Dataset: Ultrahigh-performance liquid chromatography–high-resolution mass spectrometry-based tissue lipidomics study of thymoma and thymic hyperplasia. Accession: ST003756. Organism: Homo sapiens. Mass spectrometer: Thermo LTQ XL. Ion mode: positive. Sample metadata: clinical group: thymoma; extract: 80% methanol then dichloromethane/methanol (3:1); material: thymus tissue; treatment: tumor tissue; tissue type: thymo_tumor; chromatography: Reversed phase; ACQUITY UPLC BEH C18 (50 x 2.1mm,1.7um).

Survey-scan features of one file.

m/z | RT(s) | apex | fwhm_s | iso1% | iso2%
809.639 | 421 | 2.4e4 | 5 | 69 | -
183.141 | 421 | 1.9e4 | 17 | - | -
661.526 | 421 | 1.7e4 | 10 | 39 | -
196.822 | 421 | 1.7e4 | 4 | - | -
733.492 | 421 | 1.2e4 | 5 | - | -
904.587 | 422 | 4.5e4 | 11 | 49 | 18
888.594 | 422 | 1.9e4 | 27 | - | -
790.570 | 422 | 1.9e4 | 9 | - | -
736.565 | 422 | 1.7e4 | 12 | - | -
174.160 | 423 | 1.7e4 | 12 | - | -
816.550 | 424 | 3.8e4 | 9 | 42 | -
780.587 | 424 | 2.8e4 | 9 | 53 | -
117.138 | 424 | 2.0e4 | 6 | - | -
759.014 | 425 | 1.5e4 | 4 | - | -
730.538 | 425 | 1.4e4 | 10 | - | -
116.143 | 425 | 1.2e4 | 11 | - | -
168.573 | 426 | 2.4e4 | 4 | - | -
760.539 | 427 | 5.7e4 | 14 | - | -
758.322 | 427 | 4.1e4 | 14 | 97 | -
834.630 | 427 | 2.1e4 | 9 | - | -
769.555 | 427 | 1.8e4 | 14 | 142 | -
1172.829 | 427 | 1.7e4 | 8 | - | -
758.448 | 428 | 6.5e4 | 18 | 75 | -
758.240 | 428 | 4.0e4 | 7 | - | -
758.286 | 428 | 3.8e4 | 13 | 128 | -
758.875 | 428 | 3.7e4 | 4 | 64 | -
758.980 | 428 | 2.9e4 | 8 | - | -
758.167 | 428 | 2.7e4 | 6 | - | -
758.008 | 428 | 1.6e4 | 12 | - | -
198.702 | 428 | 1.5e4 | 18 | - | -
760.159 | 428 | 1.5e4 | 5 | - | -
757.663 | 428 | 1.4e4 | 7 | - | -
794.049 | 428 | 1.4e4 | 8 | - | -
760.231 | 428 | 1.4e4 | 9 | - | -
930.605 | 428 | 1.3e4 | 14 | - | -
760.078 | 428 | 1.3e4 | 4 | - | -
760.886 | 428 | 1.2e4 | 7 | - | -
758.674 | 429 | 1.2e5 | 12 | 46 | 16
758.472 | 429 | 1.2e5 | 14 | 46 | 22
759.503 | 429 | 9.9e4 | 13 | 23 | -
